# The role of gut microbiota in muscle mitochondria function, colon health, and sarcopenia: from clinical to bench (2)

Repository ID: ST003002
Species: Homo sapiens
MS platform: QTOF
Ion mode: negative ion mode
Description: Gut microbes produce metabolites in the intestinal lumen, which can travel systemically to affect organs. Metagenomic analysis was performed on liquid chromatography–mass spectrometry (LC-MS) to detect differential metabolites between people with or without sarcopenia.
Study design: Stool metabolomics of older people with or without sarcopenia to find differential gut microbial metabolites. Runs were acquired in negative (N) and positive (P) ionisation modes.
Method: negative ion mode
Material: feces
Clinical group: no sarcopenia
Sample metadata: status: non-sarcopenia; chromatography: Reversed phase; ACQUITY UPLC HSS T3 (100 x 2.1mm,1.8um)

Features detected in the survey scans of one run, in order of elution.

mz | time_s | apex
435.310 | 556 | 4.6e2
397.166 | 556 | 4.5e2
695.520 | 556 | 4.1e2
460.266 | 557 | 6.7e2
457.291 | 558 | 5.7e2
462.297 | 558 | 9.6e2
285.243 | 559 | 1.3e3
247.170 | 560 | 9.3e2
571.334 | 561 | 1.3e3
568.360 | 561 | 1.1e3
544.316 | 561 | 4.8e2
114.949 | 561 | 3.9e2
626.274 | 561 | 7.1e2
269.211 | 561 | 4.2e2
216.880 | 562 | 3.0e2
331.203 | 563 | 4.1e2
201.025 | 563 | 3.6e2
249.963 | 565 | 3.1e2
351.253 | 566 | 5.1e2
243.196 | 568 | 7.9e2
227.201 | 568 | 2.9e2
612.893 | 569 | 2.8e2
213.186 | 570 | 1.2e3
201.906 | 570 | 8.8e2
138.019 | 570 | 2.7e2
211.170 | 572 | 4.1e2
983.988 | 572 | 3.2e2
201.025 | 572 | 2.9e2
331.203 | 572 | 5.7e2
256.845 | 573 | 3.3e2
119.947 | 573 | 3.7e2
249.963 | 574 | 2.6e2
164.836 | 576 | 3.1e2
331.189 | 578 | 8.9e2
334.162 | 578 | 4.9e2
119.947 | 578 | 2.9e2
377.230 | 579 | 4.6e2
380.203 | 579 | 4.7e2
255.791 | 580 | 3.4e2
217.854 | 580 | 2.6e2
622.301 | 581 | 3.4e2
253.794 | 581 | 4.8e2
331.202 | 582 | 6.2e2
114.989 | 582 | 3.3e2
236.817 | 582 | 3.3e2
457.292 | 582 | 4.2e2
463.180 | 585 | 6.2e2
212.910 | 585 | 5.8e2
405.260 | 585 | 3.9e2
113.925 | 585 | 3.1e2
433.247 | 585 | 8.5e2
973.415 | 585 | 7.2e2
515.206 | 585 | 6.0e2
311.168 | 585 | 2.6e2
500.912 | 586 | 3.7e2
560.191 | 586 | 7.7e2
201.906 | 587 | 3.8e2
271.228 | 587 | 3.3e2
234.819 | 588 | 1.2e3
381.261 | 588 | 7.4e2
236.817 | 588 | 4.9e2
162.914 | 589 | 4.7e2
484.160 | 590 | 7.2e2
113.926 | 590 | 4.0e2
481.170 | 590 | 2.7e2
443.190 | 590 | 3.8e2
418.158 | 590 | 3.1e2
463.181 | 591 | 1.2e3
97.931 | 591 | 1.1e3
721.430 | 591 | 1.0e3
439.175 | 591 | 9.2e2
382.176 | 591 | 6.0e2
82.954 | 591 | 5.6e2
460.099 | 591 | 5.6e2
943.751 | 591 | 5.5e2
462.096 | 591 | 5.5e2
637.480 | 591 | 4.6e2
199.850 | 591 | 4.3e2
499.108 | 591 | 1.3e3
535.308 | 591 | 6.9e2
217.854 | 591 | 6.6e2
83.931 | 591 | 4.5e2
311.167 | 591 | 3.0e2
153.868 | 594 | 1.2e3
119.947 | 594 | 2.7e2
155.865 | 594 | 1.1e3
375.288 | 595 | 4.6e2
358.250 | 596 | 9.5e2
255.791 | 596 | 6.0e2
382.295 | 596 | 5.5e2
409.250 | 596 | 5.2e2
385.269 | 596 | 4.6e2
201.906 | 596 | 7.1e2
249.962 | 596 | 2.9e2
227.201 | 597 | 4.8e2
101.002 | 598 | 3.1e2
980.011 | 598 | 3.0e2
141.016 | 599 | 3.8e2
146.966 | 599 | 1.3e3
243.899 | 599 | 4.2e2
209.948 | 600 | 4.1e2
114.990 | 600 | 3.0e2
225.185 | 600 | 3.1e2
786.839 | 601 | 2.6e2
265.147 | 603 | 5.5e2
114.990 | 604 | 2.7e2
983.989 | 604 | 3.6e2
494.331 | 604 | 3.5e2
379.245 | 605 | 7.8e2
382.220 | 605 | 1.3e3
355.201 | 605 | 4.7e2
595.491 | 605 | 3.8e2
433.217 | 606 | 3.3e2
253.793 | 608 | 7.6e2
227.201 | 609 | 4.5e2
271.227 | 609 | 7.7e2
249.963 | 611 | 3.3e2
114.990 | 612 | 2.7e2
298.246 | 613 | 3.6e2
251.200 | 614 | 7.8e2
256.845 | 616 | 3.7e2
101.925 | 616 | 3.2e2
481.297 | 617 | 3.4e2
174.967 | 617 | 3.2e2
983.988 | 617 | 3.2e2
153.868 | 618 | 1.2e3
255.791 | 618 | 8.0e2
253.793 | 618 | 1.3e3
155.865 | 618 | 9.9e2
254.793 | 618 | 3.8e2
413.289 | 624 | 1.3e3
59.015 | 624 | 4.1e2
373.273 | 625 | 6.8e2
256.845 | 625 | 3.0e2
101.925 | 625 | 2.8e2
162.839 | 628 | 2.8e2
612.893 | 629 | 4.5e2
313.194 | 630 | 4.4e2
138.890 | 630 | 4.1e2
359.219 | 631 | 3.5e2
162.914 | 631 | 3.4e2
389.246 | 633 | 9.5e2
413.290 | 633 | 6.5e2
373.274 | 633 | 6.1e2
101.925 | 633 | 3.7e2
309.200 | 634 | 4.7e2
235.820 | 634 | 4.2e2
334.222 | 634 | 1.1e3
225.222 | 634 | 4.9e2
786.839 | 635 | 2.7e2
371.152 | 635 | 5.3e2
283.263 | 636 | 9.6e2
114.990 | 636 | 3.3e2
227.201 | 638 | 7.7e2
249.963 | 638 | 3.5e2
154.943 | 640 | 4.3e2
174.967 | 641 | 2.6e2
114.989 | 642 | 4.0e2
599.365 | 642 | 9.3e2
654.305 | 642 | 3.3e2
190.944 | 644 | 3.1e2
600.369 | 644 | 3.0e2
299.906 | 644 | 2.6e2
253.216 | 649 | 8.6e2
114.990 | 649 | 3.6e2
159.919 | 650 | 4.0e2
160.938 | 651 | 3.0e2
628.870 | 651 | 2.4e2
311.168 | 652 | 7.7e2
174.967 | 652 | 3.5e2
365.245 | 652 | 4.1e2
253.794 | 653 | 7.0e2
466.306 | 653 | 2.4e2
153.868 | 653 | 6.6e2
155.865 | 653 | 5.7e2
255.790 | 654 | 4.4e2
786.838 | 654 | 3.1e2
241.216 | 658 | 1.2e3
983.989 | 658 | 3.9e2
455.311 | 660 | 1.1e3
61.989 | 660 | 1.0e3
113.926 | 661 | 4.6e2
492.241 | 662 | 4.0e2
180.842 | 662 | 3.9e2
217.853 | 662 | 1.3e3
97.931 | 662 | 9.8e2
479.081 | 662 | 9.4e2
340.866 | 662 | 8.5e2
523.270 | 662 | 7.6e2
214.859 | 662 | 7.2e2
83.931 | 662 | 6.0e2
96.959 | 662 | 5.9e2
82.954 | 662 | 5.0e2
561.084 | 662 | 4.7e2
200.855 | 662 | 4.2e2
112.934 | 662 | 4.2e2
218.853 | 662 | 4.1e2
160.938 | 663 | 1.2e3
199.850 | 663 | 1.1e3
325.183 | 663 | 8.0e2
